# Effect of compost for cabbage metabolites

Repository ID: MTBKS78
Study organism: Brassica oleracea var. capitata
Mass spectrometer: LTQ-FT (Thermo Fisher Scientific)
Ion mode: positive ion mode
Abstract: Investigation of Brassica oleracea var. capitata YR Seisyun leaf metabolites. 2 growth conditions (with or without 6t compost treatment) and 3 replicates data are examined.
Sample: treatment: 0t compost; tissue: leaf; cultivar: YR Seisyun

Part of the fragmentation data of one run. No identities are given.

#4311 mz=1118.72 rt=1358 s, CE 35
+++ [over 50%] at m/z 1058.94.
++ [10 to 50%] at m/z 775.67; 887.48; 894.31; 955.99; 1004.10; 1100.61.
+ [up to 10%] at m/z 998.36; 1046.54; 1082.27.

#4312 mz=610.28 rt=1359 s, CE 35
+++ [over 50%] at m/z 397.29; 448.18.
++ [10 to 50%] at m/z 195.06; 365.24; 368.19; 398.31; 436.13; 449.19; 577.28; 578.30.

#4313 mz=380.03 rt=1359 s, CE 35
+++ [over 50%] at m/z 311.97.

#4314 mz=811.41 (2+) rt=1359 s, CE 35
+++ [over 50%] at m/z 680.17; 736.70.
++ [10 to 50%] at m/z 666.18; 681.02; 722.71; 737.49; 788.61; 793.57; 1164.52; 1165.56.

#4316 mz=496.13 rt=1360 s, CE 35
+++ [over 50%] at m/z 367.02.
++ [10 to 50%] at m/z 220.99.
+ [up to 10%] at m/z 238.05.

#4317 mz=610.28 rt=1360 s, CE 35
+++ [over 50%] at m/z 397.25; 448.23.
++ [10 to 50%] at m/z 195.11; 365.29; 368.16; 398.28; 436.16; 449.27; 577.32; 578.27.

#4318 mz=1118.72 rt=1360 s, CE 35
+++ [over 50%] at m/z 775.83; 999.53; 1017.65; 1028.97; 1074.14; 1082.34; 1100.27.
++ [10 to 50%] at m/z 682.17; 866.80; 1050.48.

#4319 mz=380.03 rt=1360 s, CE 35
+++ [over 50%] at m/z 311.92.

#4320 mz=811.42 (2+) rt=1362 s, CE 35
+++ [over 50%] at m/z 736.73.
++ [10 to 50%] at m/z 666.21; 679.96; 680.61; 722.73; 737.51; 788.63; 793.67; 1165.59.
+ [up to 10%] at m/z 1164.57.

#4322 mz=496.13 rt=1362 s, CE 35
+++ [over 50%] at m/z 367.07.
++ [10 to 50%] at m/z 221.00.
+ [up to 10%] at m/z 238.05.

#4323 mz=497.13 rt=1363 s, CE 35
+++ [over 50%] at m/z 367.07; 368.09.
++ [10 to 50%] at m/z 220.94.
+ [up to 10%] at m/z 221.96; 237.99; 238.96.

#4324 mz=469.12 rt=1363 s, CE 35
+++ [over 50%] at m/z 340.06.
+ [up to 10%] at m/z 210.98; 265.13.
